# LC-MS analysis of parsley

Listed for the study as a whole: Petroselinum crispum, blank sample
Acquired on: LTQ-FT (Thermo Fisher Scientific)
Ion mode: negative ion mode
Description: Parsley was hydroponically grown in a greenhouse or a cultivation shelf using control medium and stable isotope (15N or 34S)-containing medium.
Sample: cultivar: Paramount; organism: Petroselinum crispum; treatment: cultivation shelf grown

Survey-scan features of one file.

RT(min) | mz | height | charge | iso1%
39.66 | 110.6402 | 1.2e4 | - | -
39.66 | 1013.4043 | 1.1e4 | - | -
39.66 | 642.2076 | 1.0e4 | - | -
39.66 | 653.1247 | 9.5e3 | - | -
39.66 | 610.5756 | 9.4e3 | - | -
39.66 | 518.8371 | 7.9e3 | - | -
39.66 | 520.3432 | 7.8e3 | - | -
39.73 | 570.1758 | 9.6e4 | - | -
39.73 | 644.1463 | 6.7e4 | - | -
39.73 | 375.1459 | 4.6e4 | - | -
39.73 | 575.1395 | 4.2e4 | - | -
39.73 | 859.3237 | 4.1e4 | - | -
39.73 | 879.2938 | 3.7e4 | 1 | 48
39.73 | 601.1380 | 3.1e4 | - | -
39.73 | 525.2189 | 3.0e4 | - | -
39.73 | 710.1931 | 3.0e4 | - | -
39.73 | 641.2121 | 2.7e4 | - | -
39.73 | 561.1919 | 2.6e4 | - | -
39.73 | 614.7426 | 2.1e4 | - | -
39.73 | 750.2075 | 2.1e4 | - | -
39.73 | 617.1253 | 1.6e4 | - | -
39.73 | 525.1620 | 9.1e3 | - | -
39.80 | 893.2704 | 1.0e5 | - | -
39.80 | 1017.4182 | 2.1e4 | - | -
39.80 | 747.0956 | 1.7e4 | - | -
39.80 | 413.1079 | 1.1e4 | - | -
39.86 | 341.0878 | 8.4e4 | - | -
39.86 | 559.1668 | 7.9e4 | - | -
39.86 | 385.0776 | 5.7e4 | - | -
39.86 | 351.1296 | 5.3e4 | - | -
39.86 | 587.1617 | 5.0e4 | - | -
39.86 | 343.0490 | 1.9e4 | - | -
39.86 | 691.2042 | 1.3e4 | - | -
39.92 | 591.1929 | 6.1e4 | 1 | 25
39.92 | 499.1450 | 4.8e4 | - | -
39.92 | 387.0950 | 2.5e4 | - | -
39.92 | 649.2342 | 2.3e4 | - | -
39.92 | 547.1708 | 2.1e4 | - | -
39.92 | 799.2290 | 1.6e4 | - | -
39.97 | 683.2392 | 7.2e4 | 1 | 33
39.97 | 771.2336 | 6.0e4 | - | -
39.97 | 571.1640 | 1.9e4 | - | -
39.97 | 727.2482 | 1.8e4 | - | -
39.97 | 465.0636 | 1.4e4 | - | -
40.03 | 341.1236 | 3.1e4 | - | -
40.03 | 552.1807 | 2.2e4 | - | -
40.03 | 461.1659 | 2.1e4 | - | -
40.03 | 511.1688 | 1.4e4 | - | -
40.03 | 632.2189 | 1.2e4 | - | -
40.08 | 487.0915 | 8.4e4 | 1 | 19
40.08 | 389.1818 | 6.6e4 | - | -
40.08 | 567.1733 | 6.3e4 | 1 | 22
40.08 | 597.1820 | 5.3e4 | 1 | 32
40.08 | 533.1869 | 3.9e4 | - | -
40.08 | 455.2032 | 3.8e4 | - | -
40.08 | 481.1930 | 3.7e4 | - | -
40.08 | 545.1854 | 3.5e4 | - | -
40.08 | 583.2063 | 2.7e4 | - | -
40.08 | 349.0594 | 1.1e4 | - | -
40.08 | 557.1469 | 8.8e3 | - | -
40.14 | 523.2024 | 4.5e4 | 1 | 29
40.14 | 389.1246 | 2.4e4 | - | -
40.14 | 541.2501 | 2.2e4 | - | -
40.14 | 667.1850 | 1.8e4 | - | -
40.14 | 511.2351 | 1.2e4 | - | -
40.14 | 584.2470 | 1.1e4 | - | -
40.14 | 607.1846 | 9.4e3 | - | -
40.21 | 801.2076 | 5.0e4 | - | -
40.21 | 469.1352 | 3.9e4 | - | -
40.29 | 583.1290 | 1.1e5 | 1 | 31
40.29 | 623.1977 | 1.0e5 | 1 | 33
40.29 | 599.1606 | 8.0e4 | 1 | 30
40.29 | 697.2335 | 7.5e4 | 1 | 40
40.29 | 575.1429 | 6.5e4 | 1 | 27
40.29 | 413.1451 | 5.0e4 | - | -
40.29 | 415.1605 | 3.9e4 | - | -
40.29 | 343.0857 | 3.0e4 | - | -
40.29 | 369.1553 | 2.1e4 | - | -
40.29 | 600.2602 | 2.1e4 | - | -
40.29 | 673.2247 | 7.3e3 | - | -
40.37 | 533.1523 | 4.0e4 | - | -
40.37 | 581.1888 | 3.2e4 | - | -
40.37 | 509.0954 | 1.5e4 | - | -
40.37 | 431.1538 | 7.6e3 | - | -
40.45 | 503.0853 | 4.1e4 | - | -
40.45 | 521.0594 | 3.8e4 | - | -
40.45 | 683.1804 | 3.7e4 | - | -
40.45 | 385.1143 | 3.6e4 | - | -
40.45 | 627.2479 | 3.5e4 | - | -
40.45 | 484.1400 | 1.6e4 | - | -
40.53 | 598.2424 | 3.6e4 | - | -
40.53 | 543.1709 | 3.3e4 | - | -
40.53 | 731.3069 | 1.6e4 | - | -
40.53 | 511.2283 | 1.6e4 | - | -
40.53 | 504.1549 | 9.0e3 | - | -
40.53 | 591.2784 | 8.4e3 | - | -
40.53 | 595.2238 | 8.4e3 | - | -
40.59 | 367.1032 | 6.1e4 | - | -
40.59 | 535.1809 | 4.4e4 | - | -
40.59 | 777.2255 | 3.9e4 | - | -
40.59 | 679.1873 | 3.4e4 | - | -
40.59 | 593.1864 | 2.2e4 | - | -
40.65 | 573.2186 | 4.7e4 | 1 | 33
40.65 | 497.2230 | 3.8e4 | - | -
40.65 | 729.2903 | 1.3e4 | - | -
40.65 | 782.2178 | 1.1e4 | - | -
40.65 | 524.2017 | 1.0e4 | - | -
40.72 | 491.0496 | 4.7e4 | - | -
40.72 | 659.1811 | 4.4e4 | 1 | 28
40.72 | 417.1767 | 4.2e4 | - | -
40.72 | 995.2633 | 3.1e4 | - | -
40.72 | 441.1334 | 3.1e4 | - | -
40.72 | 567.2309 | 2.6e4 | - | -
40.72 | 685.2780 | 2.2e4 | - | -
40.72 | 546.1283 | 2.0e4 | - | -
40.72 | 843.1054 | 1.7e4 | - | -
40.72 | 712.2054 | 1.5e4 | - | -
40.72 | 373.1866 | 1.4e4 | - | -
40.72 | 560.7656 | 6.2e3 | - | -
40.78 | 613.2150 | 1.0e5 | - | -
40.78 | 877.2396 | 9.0e4 | 1 | 47
40.78 | 695.2181 | 5.7e4 | 1 | 25
40.78 | 646.1613 | 4.8e4 | - | -
40.78 | 471.2085 | 3.8e4 | - | -
40.78 | 419.1920 | 3.4e4 | - | -
40.78 | 501.1606 | 3.0e4 | - | -
40.78 | 785.2487 | 3.0e4 | 1 | 39
40.78 | 809.2913 | 1.1e4 | - | -
40.78 | 553.2475 | 1.1e4 | - | -
40.78 | 425.1093 | 1.0e4 | - | -
40.85 | 757.2550 | 7.9e4 | - | -
40.85 | 415.1604 | 4.0e4 | 1 | 28
40.85 | 509.1634 | 1.9e4 | - | -
40.85 | 537.1604 | 1.7e4 | - | -
40.85 | 611.1601 | 1.4e4 | - | -
40.85 | 478.1566 | 1.3e4 | - | -
40.85 | 503.2468 | 1.2e4 | - | -
40.85 | 335.1701 | 1.1e4 | - | -
40.85 | 547.2383 | 1.0e4 | - | -
40.85 | 221.0456 | 9.1e3 | - | -
40.92 | 623.1976 | 1.0e5 | 1 | 31
40.92 | 359.0803 | 5.0e4 | - | -
40.92 | 495.2080 | 2.1e4 | - | -
40.92 | 613.1331 | 1.9e4 | - | -
40.92 | 307.1393 | 1.8e4 | - | -
40.92 | 375.1647 | 1.4e4 | - | -
40.92 | 487.1498 | 9.4e3 | - | -
40.99 | 341.1234 | 3.4e4 | - | -
40.99 | 463.2191 | 3.0e4 | - | -
40.99 | 477.1987 | 2.4e4 | - | -
40.99 | 531.1341 | 2.3e4 | - | -
40.99 | 625.2156 | 1.7e4 | - | -
40.99 | 631.2612 | 1.4e4 | - | -
40.99 | 669.2099 | 1.1e4 | - | -
41.06 | 517.1568 | 1.1e5 | 1 | 27
41.06 | 511.1458 | 6.9e4 | - | -
41.06 | 391.1608 | 4.3e4 | - | -
41.06 | 363.1114 | 3.0e4 | - | -
41.06 | 617.2016 | 1.4e4 | - | -
41.13 | 525.2200 | 4.1e4 | - | -
41.13 | 697.2269 | 3.6e4 | - | -
41.13 | 588.1965 | 3.0e4 | - | -
41.13 | 473.1660 | 2.6e4 | - | -
41.13 | 647.1786 | 2.6e4 | - | -
41.13 | 685.2313 | 2.1e4 | - | -
41.13 | 962.2572 | 2.1e4 | - | -
41.13 | 717.2614 | 2.0e4 | - | -
41.13 | 562.0774 | 1.7e4 | - | -
41.13 | 591.2665 | 1.0e4 | - | -
41.21 | 596.1822 | 6.3e4 | - | -
41.21 | 629.2073 | 4.8e4 | - | -
41.21 | 667.2087 | 3.3e4 | - | -
41.21 | 519.2169 | 2.4e4 | - | -
41.21 | 964.8414 | 2.3e4 | - | -
41.21 | 562.9554 | 2.1e4 | - | -
41.21 | 487.0922 | 2.0e4 | - | -
41.21 | 457.1356 | 1.8e4 | - | -
41.21 | 748.6461 | 1.6e4 | - | -
41.21 | 600.2604 | 1.3e4 | - | -
41.28 | 597.1455 | 9.6e4 | 1 | 30
41.28 | 389.1812 | 5.8e4 | - | -
41.28 | 724.2090 | 4.4e4 | - | -
41.28 | 835.3217 | 3.5e4 | - | -
41.28 | 521.1916 | 2.1e4 | - | -
41.28 | 434.0943 | 1.6e4 | - | -
41.28 | 610.5692 | 1.6e4 | - | -
41.28 | 673.2293 | 1.5e4 | - | -
41.28 | 801.2454 | 1.3e4 | - | -
41.28 | 339.1087 | 1.3e4 | - | -
41.33 | 491.1771 | 8.8e4 | - | -
41.33 | 815.2609 | 7.6e4 | - | -
41.33 | 603.1546 | 4.6e4 | 1 | 35
41.33 | 465.2350 | 3.1e4 | - | -
41.33 | 361.1659 | 2.4e4 | - | -
41.33 | 567.2026 | 2.1e4 | - | -
41.33 | 959.6954 | 1.2e4 | - | -
41.33 | 552.7482 | 1.2e4 | - | -
41.33 | 518.4652 | 9.9e3 | - | -
41.40 | 773.2143 | 1.0e5 | - | -
41.40 | 805.2899 | 7.6e4 | - | -
